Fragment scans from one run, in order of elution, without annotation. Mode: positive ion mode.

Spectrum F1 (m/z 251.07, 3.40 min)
205.0645 <100>
233.0595 <63>
223.0750 <28>
206.0681 <21>
195.0807 <13>
234.0635 <11>
204.9286 <7>
95.0858 <6>
107.0853 <3>
224.0782 <3>
109.1016 <3>
65.9266 <3>
233.1513 <3>
121.1015 <2>

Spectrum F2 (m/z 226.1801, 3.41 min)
180.1745 <100>
83.0860 <76>
81.0703 <62>
95.0859 <56>
163.1479 <54>
97.1015 <47>
107.0858 <43>
121.1013 <38>
226.1800 <31>
69.0705 <29>
93.0702 <26>
67.0549 <23>
55.0550 <22>
57.0706 <19>

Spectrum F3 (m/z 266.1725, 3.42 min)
266.1723 <100>
95.0858 <14>
81.0704 <13>
220.9045 <12>
65.9267 <12>
57.0705 <11>
220.8840 <10>
65.9234 <10>
98.0966 <9>
67.0548 <9>
79.0216 <8>
205.1213 <8>
202.8741 <8>
121.1014 <7>

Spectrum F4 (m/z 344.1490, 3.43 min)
261.0630 <100>
276.0864 <86>
151.0389 <25>
246.0393 <24>
262.0661 <14>
277.0901 <12>
69.0705 <8>
312.1225 <6>
152.0423 <5>
230.0811 <5>
247.0439 <4>
114.0917 <4>

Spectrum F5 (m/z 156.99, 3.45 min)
106.9922 <100>
125.0026 <96>
115.9642 <56>
97.0079 <28>
78.9975 <17>
74.9380 <15>
133.9745 <9>
126.9554 <6>
92.9484 <5>
53.9398 <4>
110.0715 <4>
72.9377 <3>
133.9500 <3>
113.9638 <3>

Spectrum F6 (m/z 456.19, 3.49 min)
456.1919 <100>
65.0003 <8>
64.9966 <6>
164.1368 <2>
79.0215 <2>
50.0560 <2>

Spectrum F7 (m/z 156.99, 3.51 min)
106.9922 <100>
125.0026 <98>
115.9642 <55>
97.0079 <27>
78.9975 <18>
74.9381 <15>
133.9746 <9>
126.9555 <6>
92.9485 <5>
110.0715 <4>
53.9398 <4>
133.9501 <3>
113.9638 <3>

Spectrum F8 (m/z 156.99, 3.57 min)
125.0026 <100>
106.9922 <99>
115.9643 <60>
97.0080 <27>
78.9975 <17>
74.9381 <16>
133.9746 <10>
126.9556 <6>
92.9485 <5>
110.0715 <4>
53.9398 <4>
133.9501 <3>
113.9640 <3>
72.9377 <2>

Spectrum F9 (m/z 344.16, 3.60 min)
151.0388 <100>
313.0339 <33>
330.0364 <31>
152.0422 <17>
329.0295 <5>
315.0128 <4>
301.0333 <3>
285.0374 <3>
286.0109 <3>

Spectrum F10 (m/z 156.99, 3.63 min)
106.9922 <100>
125.0026 <99>
115.9642 <57>
97.0079 <29>
74.9381 <16>
78.9975 <16>
133.9747 <9>
92.9484 <5>
126.9555 <5>
53.9398 <4>
110.0715 <3>
133.9500 <3>
113.9638 <2>
72.9377 <2>

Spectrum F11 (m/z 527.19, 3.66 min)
147.0439 <100>
148.0472 <8>
119.0490 <4>
65.9281 <3>
278.2622 <3>
275.8476 <2>
98.0469 <2>
62.0925 <2>

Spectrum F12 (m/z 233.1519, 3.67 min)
233.1516 <100>
145.1011 <14>
215.1416 <13>
187.1481 <13>
159.1170 <12>
131.0853 <11>
174.1275 <11>
121.0646 <10>
95.0858 <10>
57.0704 <10>
175.1113 <9>
105.0700 <9>
177.0911 <9>
173.1323 <9>

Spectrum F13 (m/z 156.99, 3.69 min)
125.0026 <100>
106.9922 <97>
115.9643 <60>
97.0080 <28>
74.9381 <17>
78.9975 <16>
133.9746 <10>
126.9555 <5>
92.9485 <5>
110.0715 <4>
53.9397 <3>
72.9376 <3>
113.9638 <3>
133.9501 <3>

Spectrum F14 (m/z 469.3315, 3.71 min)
119.0858 <100>
187.1481 <92>
107.0859 <91>
121.1014 <86>
95.0860 <80>
133.1013 <75>
145.1013 <74>
159.1170 <72>
201.1638 <71>
199.1482 <62>
173.1324 <55>
109.1016 <50>
147.1169 <50>
93.0703 <47>

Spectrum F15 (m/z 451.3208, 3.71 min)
187.1482 <100>
107.0859 <95>
119.0858 <91>
95.0859 <78>
121.1014 <75>
145.1012 <72>
133.1013 <71>
201.1639 <70>
199.1483 <68>
159.1168 <57>
213.1640 <56>
173.1327 <55>
175.1481 <47>
109.1015 <47>

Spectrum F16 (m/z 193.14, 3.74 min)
119.0493 <100>
120.0526 <16>
193.1418 <12>
100.0760 <8>
72.0450 <4>

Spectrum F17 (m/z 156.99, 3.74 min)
125.0027 <100>
106.9923 <99>
115.9643 <63>
97.0080 <27>
74.9381 <18>
78.9976 <16>
133.9747 <9>
126.9556 <6>
92.9485 <5>
110.0715 <3>
53.9398 <3>
133.9500 <3>
113.9640 <2>

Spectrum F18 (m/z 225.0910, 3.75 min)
197.0961 <100>
225.0908 <33>
179.0855 <17>
198.0995 <14>
141.0699 <13>
169.1011 <10>
91.0547 <7>
165.0066 <6>
167.0852 <5>
178.0774 <4>
155.0855 <4>
105.0336 <4>
154.0772 <3>
180.0890 <3>

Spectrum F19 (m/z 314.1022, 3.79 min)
284.0550 <100>
299.0785 <49>
314.1019 <48>
285.0584 <12>
300.0818 <7>

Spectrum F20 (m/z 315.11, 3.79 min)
284.0550 <100>
299.0785 <42>
285.0583 <37>
300.0818 <19>
286.0606 <4>
301.0839 <2>

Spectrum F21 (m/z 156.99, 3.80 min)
106.9923 <100>
125.0027 <99>
115.9643 <73>
97.0080 <27>
74.9381 <21>
78.9976 <15>
133.9747 <12>
92.9485 <6>
126.9556 <6>
53.9398 <4>
110.0715 <4>
113.9640 <3>
72.9377 <3>
133.9502 <3>

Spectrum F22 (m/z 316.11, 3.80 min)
285.0585 <100>
300.0819 <44>
286.0606 <24>
301.0840 <13>
316.1076 <13>
284.0551 <12>
299.0783 <3>
258.0760 <3>

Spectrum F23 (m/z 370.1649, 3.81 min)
287.0787 <100>
302.1023 <94>
272.0553 <50>
286.0707 <23>
303.1055 <13>
288.0824 <12>
69.0706 <8>
273.0584 <5>
72.0814 <3>

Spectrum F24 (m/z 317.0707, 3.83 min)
286.0605 <100>
301.0845 <45>
55.9351 <41>
60.0451 <40>
179.9867 <39>
279.0315 <38>
276.0439 <32>
193.9658 <29>
221.9610 <27>
232.0181 <23>
194.0024 <22>
295.0620 <20>
235.9767 <19>
265.0537 <17>

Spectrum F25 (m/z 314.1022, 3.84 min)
284.0550 <100>
314.1019 <50>
299.0785 <46>
285.0584 <13>
300.0815 <6>

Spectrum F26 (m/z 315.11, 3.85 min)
284.0551 <100>
299.0784 <45>
285.0585 <37>
300.0817 <20>
315.1055 <20>
286.0620 <4>
301.0851 <2>

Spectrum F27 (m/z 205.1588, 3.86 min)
205.1587 <100>
187.1481 <44>
147.1168 <36>
95.0859 <24>
145.1012 <22>
105.0702 <21>
107.0859 <17>
113.0963 <15>
71.0498 <15>
121.1014 <13>
81.0704 <13>
109.1015 <12>
135.1169 <12>
131.0859 <11>

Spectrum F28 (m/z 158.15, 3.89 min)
158.1540 <100>
106.9923 <81>
128.9509 <53>
125.0027 <48>
102.0917 <45>
55.9352 <35>
135.9454 <26>
117.9598 <17>
78.9976 <15>
97.0080 <12>
57.0706 <11>
107.9508 <8>
146.9613 <8>
117.9351 <7>

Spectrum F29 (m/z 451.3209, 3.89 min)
119.0858 <100>
121.1014 <98>
201.1638 <96>
95.0859 <94>
107.0859 <94>
133.1013 <88>
199.1481 <87>
187.1480 <84>
145.1012 <71>
159.1168 <67>
213.1638 <62>
175.1482 <61>
173.1325 <60>
109.1015 <58>

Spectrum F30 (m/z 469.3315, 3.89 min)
119.0858 <100>
107.0859 <88>
121.1014 <84>
187.1482 <78>
133.1013 <75>
95.0859 <72>
201.1639 <71>
145.1013 <67>
159.1169 <63>
199.1482 <56>
173.1325 <54>
105.0702 <48>
109.1015 <48>
81.0704 <48>

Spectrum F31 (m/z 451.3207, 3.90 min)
119.0858 <100>
121.1014 <93>
107.0858 <93>
133.1013 <86>
199.1482 <85>
95.0860 <85>
187.1481 <80>
201.1639 <78>
145.1012 <75>
173.1325 <64>
159.1168 <61>
213.1639 <59>
109.1015 <59>
175.1482 <55>

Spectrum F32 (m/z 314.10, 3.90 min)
299.0788 <100>
284.0553 <79>
314.1019 <44>
56.9656 <39>
300.0829 <12>
285.0585 <11>
269.0685 <9>
95.0863 <7>
218.8681 <7>
121.1012 <4>
81.0702 <4>
107.0859 <2>
133.1011 <2>

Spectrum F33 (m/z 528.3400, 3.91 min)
528.3370 <100>
483.3446 <9>
484.3471 <7>
464.4754 <1>
250.8535 <1>
84.0329 <1>
147.0906 <1>
51.0038 <1>

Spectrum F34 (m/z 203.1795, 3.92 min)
203.1794 <100>
95.0859 <68>
147.1168 <64>
119.0857 <47>
133.1013 <43>
109.1014 <43>
107.0858 <37>
105.0702 <34>
84.9602 <33>
81.0704 <27>
161.1325 <25>
121.1014 <22>
175.1482 <20>
93.0703 <12>

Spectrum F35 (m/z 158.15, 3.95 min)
106.9922 <100>
125.0026 <77>
128.9508 <68>
55.9351 <50>
135.9454 <35>
158.1539 <27>
117.9597 <24>
97.0080 <22>
78.9975 <19>
146.9613 <15>
102.0917 <12>
107.9507 <11>
90.9481 <10>
88.9688 <9>

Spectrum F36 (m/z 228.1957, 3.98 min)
95.0859 <100>
109.1014 <75>
83.0860 <42>
81.0703 <35>
67.0549 <35>
186.0542 <27>
69.0703 <24>
97.1014 <22>
55.0548 <17>
142.9503 <15>
88.0761 <14>
93.0703 <14>
57.0704 <13>
175.1479 <13>

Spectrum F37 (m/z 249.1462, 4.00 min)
217.1197 <100>
218.1232 <13>
175.1093 <12>
203.9384 <10>
208.9441 <9>
226.9541 <9>
203.8810 <7>
249.1468 <6>
226.9269 <5>
80.0238 <4>
185.9276 <4>
188.9236 <2>
81.0703 <2>
123.0441 <2>

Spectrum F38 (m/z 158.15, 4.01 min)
106.9922 <100>
125.0026 <83>
128.9508 <72>
55.9351 <50>
135.9453 <35>
97.0079 <24>
117.9596 <23>
78.9975 <18>
146.9612 <16>
158.1538 <14>
107.9506 <11>
90.9481 <11>
153.9557 <10>
88.9688 <9>

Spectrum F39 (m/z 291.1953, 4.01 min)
119.0856 <100>
81.0704 <92>
147.0802 <90>
135.0805 <87>
145.1011 <69>
131.0856 <59>
93.0702 <55>
107.0858 <50>
117.0700 <48>
55.0550 <46>
97.1015 <46>
79.0547 <46>
67.0548 <45>
105.0701 <42>

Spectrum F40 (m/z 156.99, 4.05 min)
125.0026 <100>
106.9922 <99>
115.9642 <66>
97.0079 <27>
74.9380 <20>
78.9975 <17>
133.9746 <10>
92.9485 <7>
126.9555 <5>
102.0917 <4>
53.9398 <3>
110.0716 <3>
133.9502 <2>
113.9639 <2>

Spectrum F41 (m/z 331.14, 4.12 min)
300.0865 <100>
301.0898 <40>
315.1100 <11>
316.1130 <5>
331.1365 <5>
302.0919 <4>

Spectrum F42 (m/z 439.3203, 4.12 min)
201.1638 <100>
187.1481 <94>
177.1638 <79>
203.1429 <71>
119.0857 <66>
95.0860 <60>
189.1638 <59>
175.1481 <56>
121.1014 <55>
161.0961 <52>
107.0859 <52>
133.1013 <50>
145.1012 <42>
203.1794 <41>

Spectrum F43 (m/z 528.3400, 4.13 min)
528.3362 <100>
483.3448 <55>
484.3486 <43>
485.3510 <6>
483.2870 <3>
364.7027 <2>
524.6154 <2>
438.6631 <2>
99.9089 <1>
285.0631 <1>
183.0020 <1>
213.2281 <1>
59.9029 <1>
50.9015 <1>

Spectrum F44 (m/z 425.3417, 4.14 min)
95.0860 <100>
177.1639 <70>
109.1015 <66>
121.1015 <64>
159.1169 <57>
133.1013 <56>
191.1796 <55>
203.1794 <53>
189.1641 <52>
187.1482 <47>
119.0859 <46>
107.0859 <45>
145.1013 <42>
149.1325 <42>

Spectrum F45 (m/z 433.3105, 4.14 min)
199.1480 <100>
119.0858 <98>
433.3099 <75>
211.1484 <68>
387.3040 <63>
157.1009 <61>
175.1481 <54>
95.0859 <52>
107.0861 <51>
197.1329 <49>
133.1014 <47>
171.1165 <47>
159.1169 <47>
201.1640 <44>

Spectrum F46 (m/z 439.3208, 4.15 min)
201.1637 <100>
187.1481 <93>
189.1637 <64>
177.1641 <62>
119.0857 <62>
95.0859 <60>
203.1429 <59>
145.1012 <52>
175.1478 <52>
109.1014 <46>
121.1015 <45>
107.0858 <44>
147.1165 <42>
133.1012 <41>

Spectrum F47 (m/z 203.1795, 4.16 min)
203.1795 <100>
95.0859 <53>
147.1168 <50>
109.1015 <35>
133.1013 <33>
107.0858 <31>
84.9602 <23>
119.0857 <23>
105.0702 <22>
121.1013 <21>
161.1325 <21>
81.0704 <20>
93.0704 <11>
175.1481 <11>

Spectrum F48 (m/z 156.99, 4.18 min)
125.0026 <100>
106.9922 <99>
115.9643 <80>
97.0080 <28>
74.9381 <23>
78.9975 <17>
133.9746 <13>
92.9485 <7>
126.9555 <5>
110.0715 <4>
113.9639 <3>
72.9377 <3>
53.9398 <3>
102.0917 <3>

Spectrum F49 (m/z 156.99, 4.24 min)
106.9922 <100>
125.0026 <99>
115.9642 <82>
97.0079 <27>
74.9381 <23>
78.9975 <16>
133.9746 <12>
92.9485 <7>
126.9555 <5>
110.0715 <4>
53.9398 <3>
102.0916 <3>
113.9639 <3>
133.9502 <3>

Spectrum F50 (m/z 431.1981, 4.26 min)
220.0867 <100>
431.1974 <84>
313.1445 <55>
237.1133 <23>
221.0900 <12>
195.0916 <11>
314.1472 <11>
98.9847 <3>

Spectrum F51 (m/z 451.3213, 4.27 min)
119.0857 <100>
187.1480 <98>
121.1014 <92>
201.1636 <90>
107.0859 <89>
145.1013 <85>
159.1169 <84>
213.1636 <79>
133.1014 <75>
95.0860 <75>
109.1015 <68>
81.0704 <57>
199.1479 <56>
185.1327 <56>

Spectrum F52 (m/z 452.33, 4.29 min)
119.0866 <100>
107.0867 <91>
121.1022 <85>
95.0866 <84>
187.1496 <79>
145.1022 <76>
81.0710 <75>
159.1180 <74>
201.1652 <69>
133.1022 <68>
109.1023 <67>
173.1339 <59>
213.1652 <59>
105.0710 <56>

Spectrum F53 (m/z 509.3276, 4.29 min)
509.3288 <100>
465.3355 <45>
466.3409 <12>
129.9314 <3>
100.8621 <3>
66.9488 <3>
219.8401 <3>
419.2399 <2>
330.2568 <2>

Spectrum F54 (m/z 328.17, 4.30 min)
151.0764 <100>
137.0607 <63>
203.1080 <32>
152.0798 <16>
138.0640 <9>
204.1114 <8>
165.0921 <8>
171.0816 <7>
119.0502 <6>
188.0844 <6>
91.0553 <4>
143.0865 <2>

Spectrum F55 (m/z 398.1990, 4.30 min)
330.1357 <100>
315.1120 <85>
366.1725 <44>
314.1043 <39>
300.0885 <30>
329.1282 <19>
336.1252 <16>
331.1389 <15>
316.1157 <11>
367.1756 <8>
310.1099 <4>
301.0919 <3>
296.0957 <3>
337.1288 <3>

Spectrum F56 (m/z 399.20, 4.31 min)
330.1344 <100>
315.1104 <90>
331.1379 <46>
314.1034 <38>
300.0876 <35>
366.1712 <35>
316.1143 <33>
367.1747 <22>
329.1269 <16>
336.1243 <14>
301.0908 <11>
337.1272 <8>
332.1408 <6>
310.1085 <4>

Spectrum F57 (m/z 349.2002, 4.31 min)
217.1203 <100>
161.0576 <40>
315.1932 <30>
149.0577 <24>
299.1620 <21>
193.0841 <19>
317.1729 <12>
191.1043 <11>
243.1353 <6>
105.0705 <4>
248.1363 <4>
176.0806 <4>
81.0704 <4>
200.1563 <4>

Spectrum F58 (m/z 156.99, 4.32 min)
106.9924 <100>
125.0028 <100>
115.9644 <86>
97.0081 <28>
74.9382 <23>
78.9976 <18>
133.9748 <14>
92.9486 <8>
126.9557 <4>
113.9641 <4>
110.0717 <3>
102.0918 <3>
53.9398 <3>
116.9620 <3>

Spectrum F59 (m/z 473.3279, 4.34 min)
201.1646 <100>
161.1329 <98>
119.0862 <92>
147.1173 <91>
187.1484 <78>
107.0862 <62>
189.1281 <51>
175.1484 <51>
133.1017 <50>
173.1329 <45>
131.0865 <42>
185.1328 <38>
159.1174 <32>
163.1485 <30>

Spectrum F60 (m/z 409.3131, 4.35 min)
187.1492 <100>
119.0865 <88>
107.0865 <85>
161.1335 <84>
95.0865 <81>
201.1654 <73>
173.1335 <67>
145.1023 <67>
159.1179 <65>
133.1022 <61>
175.1492 <60>
121.1022 <60>
147.1177 <59>
105.0710 <51>

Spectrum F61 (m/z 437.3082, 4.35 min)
185.1343 <100>
201.1656 <64>
119.0869 <61>
107.0869 <54>
187.1500 <46>
173.1340 <41>
95.0869 <39>
109.1025 <37>
199.1501 <36>
213.1657 <34>
121.1027 <33>
159.1182 <32>
145.1028 <32>
147.1181 <29>

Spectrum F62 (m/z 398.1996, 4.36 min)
330.1360 <100>
315.1123 <71>
366.1728 <41>
314.1046 <35>
300.0891 <27>
329.1290 <16>
331.1393 <15>
336.1263 <13>
316.1164 <10>
367.1758 <9>
71.0867 <6>
101.0610 <5>
111.0453 <5>
301.0913 <5>

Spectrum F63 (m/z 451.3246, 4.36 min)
107.0867 <100>
119.0868 <94>
187.1496 <82>
175.1495 <71>
121.1024 <68>
201.1651 <68>
133.1024 <64>
405.3195 <63>
199.1498 <63>
145.1025 <59>
95.0867 <58>
173.1341 <54>
109.1023 <51>
189.1653 <48>

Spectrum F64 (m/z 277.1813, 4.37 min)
235.1705 <100>
277.1809 <30>
236.1739 <16>
57.0709 <12>
179.1078 <8>
64.0315 <6>
121.1022 <3>
93.0707 <2>
95.0866 <2>
107.0865 <2>

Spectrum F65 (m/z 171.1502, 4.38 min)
89.0716 <100>
171.1496 <90>
72.0452 <70>
148.9778 <56>
130.9669 <49>
89.9405 <26>
83.0863 <20>
107.9510 <17>
130.9584 <8>
125.9614 <8>
55.0551 <6>
130.0083 <5>
97.0083 <5>
148.0191 <4>

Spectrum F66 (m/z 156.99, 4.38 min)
125.0029 <100>
106.9925 <99>
115.9646 <90>
97.0082 <27>
74.9383 <25>
78.9977 <17>
133.9750 <14>
92.9487 <8>
126.9559 <4>
110.0718 <4>
113.9641 <3>
53.9399 <3>
72.9379 <3>
133.9506 <3>

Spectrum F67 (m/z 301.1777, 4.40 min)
240.2324 <100>
301.1771 <64>
62.0192 <38>
165.0182 <31>
241.2343 <9>
183.0293 <7>
205.0859 <7>
191.0705 <7>
206.8875 <7>
69.0703 <6>
185.1328 <6>
65.9185 <5>
131.9442 <4>

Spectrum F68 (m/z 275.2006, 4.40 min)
173.1324 <100>
133.1012 <84>
275.2004 <78>
119.0858 <74>
147.1169 <67>
159.1169 <60>
105.0702 <55>
121.1014 <50>
95.0859 <49>
145.1010 <45>
107.0859 <42>
131.0856 <41>
157.1010 <36>
199.1478 <35>

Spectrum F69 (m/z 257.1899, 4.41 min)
121.1013 <100>
257.1898 <62>
199.1481 <52>
173.1324 <38>
157.1013 <28>
159.1169 <23>
135.0802 <22>
234.9518 <20>
145.1009 <19>
119.0857 <18>
213.1634 <18>
95.0857 <17>
143.0853 <16>
107.0857 <16>

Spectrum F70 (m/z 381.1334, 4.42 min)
253.0859 <100>
295.0966 <77>
241.0495 <61>
293.1166 <46>
275.1058 <38>
277.0855 <36>
267.1001 <34>
239.1065 <32>
279.1015 <27>
321.1124 <21>
277.1208 <19>
254.0889 <18>
239.0697 <16>
65.9299 <9>

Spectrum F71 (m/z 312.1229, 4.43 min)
240.0653 <100>
312.1223 <25>
241.0682 <11>
280.0972 <6>
98.0967 <5>
57.0706 <3>

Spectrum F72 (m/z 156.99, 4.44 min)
125.0026 <100>
106.9922 <99>
115.9642 <86>
97.0079 <27>
74.9381 <24>
78.9975 <18>
133.9746 <13>
92.9485 <7>
126.9554 <5>
110.0716 <3>
53.9398 <3>
113.9639 <3>
72.9377 <2>
133.9503 <2>

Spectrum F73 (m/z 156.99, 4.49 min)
106.9922 <100>
125.0026 <98>
115.9643 <92>
97.0080 <26>
74.9381 <25>
78.9975 <16>
133.9746 <14>
92.9485 <8>
126.9555 <4>
110.0716 <4>
53.9398 <3>
116.9611 <3>
113.9640 <3>
114.9662 <2>

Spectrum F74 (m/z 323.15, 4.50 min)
323.1469 <100>
292.0965 <50>
293.0999 <17>
307.1201 <13>
308.1235 <5>
304.1323 <5>
134.0601 <3>
305.1374 <2>
289.1094 <2>
239.0587 <1>
290.1159 <1>
294.1027 <1>

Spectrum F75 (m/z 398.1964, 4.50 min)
330.1334 <100>
315.1099 <99>
366.1699 <39>
314.1022 <28>
331.1368 <16>
300.0866 <16>
316.1135 <14>
329.1256 <13>
336.1227 <12>
367.1732 <8>
338.1759 <5>
296.0929 <4>
111.0443 <4>
71.0861 <4>

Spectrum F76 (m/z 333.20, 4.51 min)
301.1773 <100>
231.1402 <26>
302.1802 <15>
113.9638 <14>
240.1451 <5>
131.9743 <5>
201.1637 <3>
121.1015 <3>
333.2043 <3>
95.0858 <3>
154.9899 <3>
109.1015 <3>
175.1098 <3>
81.0706 <3>

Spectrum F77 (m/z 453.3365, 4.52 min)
201.1638 <100>
189.1638 <89>
119.0858 <62>
107.0859 <59>
187.1482 <58>
95.0860 <56>
121.1014 <52>
159.1168 <51>
133.1013 <46>
145.1012 <43>
109.1016 <41>
215.1794 <41>
175.1482 <37>
213.1638 <37>

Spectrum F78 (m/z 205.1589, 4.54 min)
175.1483 <100>
123.1171 <99>
145.1013 <86>
205.1589 <72>
81.0705 <57>
105.0703 <51>
187.1483 <49>
95.0860 <38>
173.1326 <38>
131.0858 <36>
119.0859 <33>
121.1015 <29>
83.0497 <29>
107.0860 <28>

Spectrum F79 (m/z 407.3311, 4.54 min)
187.1483 <100>
213.1639 <52>
121.1015 <43>
95.0860 <40>
107.0860 <40>
173.1328 <37>
109.1015 <36>
215.1796 <35>
145.1013 <31>
133.1014 <29>
119.0858 <29>
407.3314 <27>
81.0705 <26>
201.1640 <26>

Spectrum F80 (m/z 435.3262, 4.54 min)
201.1640 <100>
159.1170 <67>
107.0859 <62>
213.1638 <60>
119.0858 <59>
95.0860 <56>
189.1641 <56>
175.1484 <53>
145.1013 <48>
199.1482 <46>
133.1013 <46>
187.1482 <45>
173.1326 <44>
435.3262 <44>

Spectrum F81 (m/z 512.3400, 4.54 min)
512.3432 <100>
467.3496 <28>
468.3529 <25>
469.3575 <5>
214.8868 <1>
83.1180 <1>
258.0650 <1>

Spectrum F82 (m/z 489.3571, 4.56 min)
203.1795 <100>
205.1589 <99>
187.1485 <78>
95.0860 <70>
177.1637 <67>
189.1635 <63>
203.1427 <60>
173.1329 <49>
147.1169 <44>
175.1487 <43>
119.0858 <43>
145.1015 <42>
191.1439 <42>
109.1016 <40>

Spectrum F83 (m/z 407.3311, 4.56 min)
187.1482 <100>
95.0860 <67>
121.1015 <62>
107.0859 <59>
109.1016 <50>
119.0858 <48>
145.1013 <41>
133.1013 <40>
213.1639 <38>
173.1326 <37>
81.0704 <37>
175.1483 <34>
201.1640 <34>
135.1170 <32>

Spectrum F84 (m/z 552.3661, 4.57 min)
511.3398 <100>
512.3442 <30>
467.3505 <3>
57.0706 <2>

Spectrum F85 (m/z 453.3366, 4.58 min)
201.1635 <100>
95.0860 <94>
119.0859 <81>
189.1638 <79>
121.1015 <79>
107.0859 <77>
159.1168 <70>
187.1479 <69>
109.1016 <66>
133.1012 <63>
215.1797 <60>
145.1014 <56>
175.1484 <50>
173.1324 <48>

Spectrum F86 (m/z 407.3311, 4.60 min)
187.1481 <100>
95.0860 <50>
119.0857 <43>
107.0858 <43>
121.1014 <43>
173.1326 <42>
213.1638 <39>
145.1012 <39>
109.1014 <36>
133.1012 <35>
81.0704 <33>
215.1793 <33>
201.1638 <28>
159.1168 <25>

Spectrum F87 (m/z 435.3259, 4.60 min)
201.1635 <100>
159.1167 <70>
119.0858 <68>
95.0861 <65>
175.1480 <64>
173.1324 <59>
145.1012 <57>
107.0857 <54>
133.1011 <54>
435.3260 <51>
109.1015 <50>
213.1638 <50>
187.1479 <47>
389.3210 <43>

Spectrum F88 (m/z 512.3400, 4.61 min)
512.3431 <100>
467.3500 <11>
66.0301 <6>
468.3521 <5>
236.1491 <3>
143.1523 <3>
173.8763 <2>

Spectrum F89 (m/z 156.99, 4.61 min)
125.0026 <100>
106.9922 <99>
115.9642 <94>
74.9381 <27>
97.0079 <27>
78.9975 <18>
133.9746 <16>
92.9485 <7>
110.0715 <4>
126.9556 <4>
116.9611 <3>
113.9639 <2>
53.9398 <2>
102.0918 <2>

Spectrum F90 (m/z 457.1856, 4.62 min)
165.0182 <100>
183.0288 <35>
301.0705 <27>
166.0217 <6>
191.0339 <4>
302.0749 <4>
179.0335 <3>
137.0598 <3>
184.0323 <3>

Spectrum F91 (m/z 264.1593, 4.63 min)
123.0441 <100>
166.0497 <94>
149.0231 <23>
95.0495 <22>
57.0705 <20>
264.1590 <16>
111.0441 <8>
167.0529 <8>
124.0472 <5>
95.0858 <5>
93.0337 <5>
109.1014 <5>
81.0701 <4>

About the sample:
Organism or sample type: Euphorbiaceae
Mass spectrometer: Q-Exactive Plus
Preparation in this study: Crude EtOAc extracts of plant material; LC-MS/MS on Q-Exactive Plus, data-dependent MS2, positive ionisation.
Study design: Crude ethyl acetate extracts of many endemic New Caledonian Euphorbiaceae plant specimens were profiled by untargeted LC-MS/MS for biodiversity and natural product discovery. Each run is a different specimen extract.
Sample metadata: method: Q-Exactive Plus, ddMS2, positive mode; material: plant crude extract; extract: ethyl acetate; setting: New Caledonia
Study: New Caledonian Euphorbiaceae part2
Accession: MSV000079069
